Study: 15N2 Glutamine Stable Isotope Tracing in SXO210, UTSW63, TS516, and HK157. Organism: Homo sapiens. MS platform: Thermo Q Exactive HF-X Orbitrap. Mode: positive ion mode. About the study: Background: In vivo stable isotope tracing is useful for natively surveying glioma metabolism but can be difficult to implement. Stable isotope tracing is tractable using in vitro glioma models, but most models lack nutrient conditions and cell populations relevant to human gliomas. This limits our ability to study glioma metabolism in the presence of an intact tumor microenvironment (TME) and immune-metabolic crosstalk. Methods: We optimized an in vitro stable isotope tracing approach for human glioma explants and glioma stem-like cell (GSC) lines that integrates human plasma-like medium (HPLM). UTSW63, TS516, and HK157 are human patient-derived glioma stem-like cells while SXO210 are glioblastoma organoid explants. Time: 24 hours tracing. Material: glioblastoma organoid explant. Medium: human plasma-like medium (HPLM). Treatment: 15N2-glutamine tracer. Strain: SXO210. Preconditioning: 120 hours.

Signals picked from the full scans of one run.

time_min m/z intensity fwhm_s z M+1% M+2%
12.65 175.103 5.9e4 18 - - -
12.65 175.107 5.4e4 10 - - -
12.65 142.086 4.6e4 6 - - -
12.65 356.069 4.6e4 20 - - -
12.67 130.097 4.0e5 23 - - -
12.67 100.112 1.3e5 23 - - -
12.67 169.133 1.2e5 14 - - -
12.67 225.197 1.0e5 12 - - -
12.67 195.123 9.2e4 23 - - -
12.67 125.107 8.9e4 40 - - -
12.67 299.061 8.3e4 22 - - -
12.67 95.061 6.5e4 15 - - -
12.67 314.917 6.3e4 23 - - -
12.67 213.093 5.6e4 10 - - -
12.67 300.471 5.0e4 15 - - -
12.67 96.057 4.7e4 9 - - -
12.67 212.110 4.7e4 10 - - -
12.69 186.034 1.6e6 9 - - -
12.69 74.096 1.1e6 45 - - -
12.69 171.113 1.1e6 37 1 10 -
12.69 70.065 1.1e5 28 - - -
12.69 297.082 1.0e5 24 - - -
12.69 175.131 9.0e4 16 - - -
12.69 175.132 8.1e4 21 - - -
12.69 180.086 6.1e4 20 - - -
12.69 180.904 5.9e4 22 - - -
12.69 311.944 5.8e4 21 - - -
12.69 170.117 5.7e4 27 - - -
12.69 115.095 5.0e4 28 - - -
12.69 168.029 4.6e4 9 - - -
12.71 132.077 1.4e6 5 1 3 -
12.71 162.112 3.0e5 5 - - -
12.71 109.101 1.2e5 44 - - -
12.71 212.151 1.2e5 24 - - -
12.71 212.037 1.2e5 36 - - -
12.71 164.092 1.1e5 41 - - -
12.71 190.050 9.8e4 22 - - -
12.71 197.101 9.3e4 18 - - -
12.71 154.044 8.3e4 21 - - -
12.71 347.334 7.5e4 25 - - -
12.71 137.046 7.1e4 14 - - -
12.71 124.039 6.6e4 31 - - -
12.71 213.094 6.6e4 7 - - -
12.71 355.011 5.0e4 23 - - -
12.73 172.133 1.6e5 18 - - -
12.73 194.084 9.0e4 30 - - -
12.73 386.206 8.9e4 20 - - -
12.73 388.127 7.6e4 44 - - -
12.73 222.084 6.8e4 21 - - -
12.73 172.097 4.9e4 8 - - -
12.73 384.220 4.4e4 22 - - -
12.73 85.051 4.3e4 9 - - -
12.75 116.070 5.0e5 35 - - -
12.75 158.092 2.8e5 20 - - -
12.75 176.116 2.7e5 23 - - -
12.75 199.039 8.5e4 48 - - -
12.75 122.074 7.2e4 31 - - -
12.75 147.076 6.6e4 21 - - -
12.75 223.081 4.9e4 9 - - -
12.76 207.123 7.7e4 12 - - -
12.76 257.967 5.2e4 41 - - -
12.78 175.115 3.2e5 24 - - -
12.78 175.161 1.9e5 18 - - -
12.78 225.198 1.4e5 9 - - -
12.78 112.050 7.9e4 21 - - -
12.78 119.126 7.0e4 18 - - -
12.78 166.086 6.0e4 33 - - -
12.80 212.100 3.0e5 32 - - -
12.80 122.079 1.9e5 13 - - -
12.80 175.138 7.0e4 29 - - -
12.80 158.922 4.7e4 26 - - -
12.80 206.992 4.3e4 10 - - -
12.82 144.982 7.6e5 7 - - -
12.82 175.162 2.0e5 21 - - -
12.82 118.084 8.4e4 15 - - -
12.82 142.097 5.3e4 23 - - -
12.82 212.120 4.6e4 33 - - -
12.82 297.959 4.5e4 10 - - -
12.84 175.100 7.6e4 23 - - -
12.84 239.148 6.7e4 27 - - -
12.84 215.094 6.4e4 39 - - -
12.84 122.092 6.1e4 37 - - -
12.84 397.294 4.9e4 13 - - -
12.84 304.899 4.6e4 9 - - -
12.84 198.185 4.5e4 8 - - -
12.86 403.182 9.7e4 13 - - -
12.86 98.071 5.3e4 26 - - -
12.86 433.330 4.9e4 24 - - -
12.86 212.070 4.5e4 17 - - -
12.88 95.085 1.2e5 40 - - -
12.88 126.055 6.5e4 32 - - -
12.88 73.028 4.3e4 14 - - -
12.88 249.123 4.3e4 14 - - -
12.90 225.199 1.8e5 18 - - -
12.90 175.115 1.7e5 8 - - -
12.90 160.097 6.0e4 91 - - -
12.92 228.195 4.0e5 215 - - -
12.92 194.117 3.1e5 157 - - -
12.92 430.087 1.8e5 75 - - -
12.92 419.314 1.5e5 22 - - -
12.92 310.200 1.5e5 48 - - -
12.92 212.152 1.2e5 47 - - -
12.92 252.048 6.2e4 15 - - -
12.92 242.175 4.9e4 21 - - -
12.92 281.050 4.8e4 17 - - -
12.92 339.970 4.6e4 16 - - -
12.94 171.149 1.2e6 17 - - -
12.94 250.050 9.8e5 31 - - -
12.94 144.982 8.9e5 7 - - -
12.94 212.089 2.0e5 18 - - -
12.94 386.152 9.6e4 18 - - -
12.94 184.073 7.3e4 30 - - -
12.94 122.088 7.2e4 25 - - -
12.94 175.133 5.6e4 17 - - -
12.94 241.154 4.4e4 20 - - -
12.96 124.087 3.9e5 37 - - -
12.96 555.145 2.7e5 12 1 24 -
12.96 194.044 1.8e5 10 - - -
12.96 212.055 1.3e5 14 - - -
12.96 212.038 1.2e5 36 - - -
12.96 300.468 4.9e4 63 - - -
12.96 212.078 4.9e4 37 - - -
12.98 234.077 1.4e6 15 1 7 -
12.98 360.032 1.2e6 10 1 11 7
12.98 382.014 2.3e5 12 - - -
12.98 403.995 1.1e5 9 - - -
12.98 313.175 9.3e4 25 - - -
12.98 286.055 7.8e4 14 - - -
12.98 180.086 7.1e4 65 - - -
12.98 213.094 7.1e4 21 - - -
12.98 212.039 6.3e4 10 - - -
12.98 154.005 4.7e4 16 - - -
12.98 228.232 4.5e4 7 - - -
13.00 366.040 3.6e5 9 - - -
13.00 304.065 2.9e5 10 - - -
13.00 226.179 2.7e5 98 1 15 -
13.00 315.079 1.7e5 12 - - -
13.00 276.071 1.5e5 10 - - -
13.00 465.143 1.2e5 25 - - -
13.00 328.160 1.2e5 134 - - -
13.00 333.168 1.2e5 35 - - -
13.00 212.153 1.1e5 7 - - -
13.00 258.061 1.1e5 10 - - -
13.00 388.022 1.1e5 12 - - -
13.00 194.084 1.1e5 21 - - -
13.00 464.003 8.2e4 12 - - -
13.00 479.977 6.8e4 8 - - -
13.00 159.076 6.6e4 10 - - -
13.00 212.113 6.4e4 25 - - -
13.00 420.318 5.5e4 83 - - -
13.00 206.992 4.3e4 28 - - -
13.00 123.078 4.3e4 33 - - -
13.01 84.044 1.9e5 22 - - -
13.01 130.050 1.1e5 18 - - -
13.01 165.113 5.3e4 21 - - -
13.01 226.143 4.8e4 18 - - -
13.01 165.066 4.7e4 16 - - -
13.01 332.048 4.4e4 45 - - -
13.03 144.982 8.7e5 9 - - -
13.03 212.100 4.3e5 16 - - -
13.03 293.097 1.3e5 35 - - -
13.03 175.163 8.7e4 7 - - -
13.03 190.107 4.4e4 31 - - -
13.03 236.073 4.3e4 20 - - -
13.05 212.107 6.1e4 18 - - -
13.05 155.081 4.9e4 16 - - -
13.07 122.057 1.3e5 10 - - -
13.07 168.069 5.9e4 39 - - -
13.09 503.376 5.3e4 13 - - -
13.11 74.061 7.2e4 10 - - -
13.11 309.093 5.4e4 32 - - -
13.13 91.054 3.0e5 150 - - -
13.13 175.124 1.3e5 7 - - -
13.13 290.268 1.2e5 22 - - -
13.13 75.100 5.3e4 16 - - -
13.13 355.011 5.1e4 17 - - -
13.15 171.149 1.1e6 5 - - -
13.15 136.062 2.8e5 241 - - -
13.15 131.081 1.7e5 186 - - -
13.15 122.106 1.5e5 74 - - -
13.15 128.082 1.1e5 97 - - -
13.15 251.054 5.4e4 37 - - -
13.15 208.118 5.3e4 96 - - -
13.17 279.092 1.1e5 14 - - -
13.17 200.128 6.9e4 24 - - -
13.17 317.934 6.1e4 29 - - -
13.17 241.154 5.9e4 7 - - -
13.17 297.099 5.2e4 15 - - -
13.19 192.014 4.3e4 9 - - -
13.21 106.086 1.4e6 23 - - -
13.21 124.087 4.3e5 60 - - -
13.21 120.102 3.3e5 136 - - -
13.21 113.071 1.8e5 277 - - -
13.21 121.065 7.2e4 29 - - -
13.21 222.083 6.4e4 24 - - -
13.21 212.083 5.9e4 16 - - -
13.21 189.015 5.9e4 46 - - -
13.21 147.076 5.2e4 58 - - -
13.23 170.128 1.2e5 22 - - -
13.23 212.037 1.1e5 9 - - -
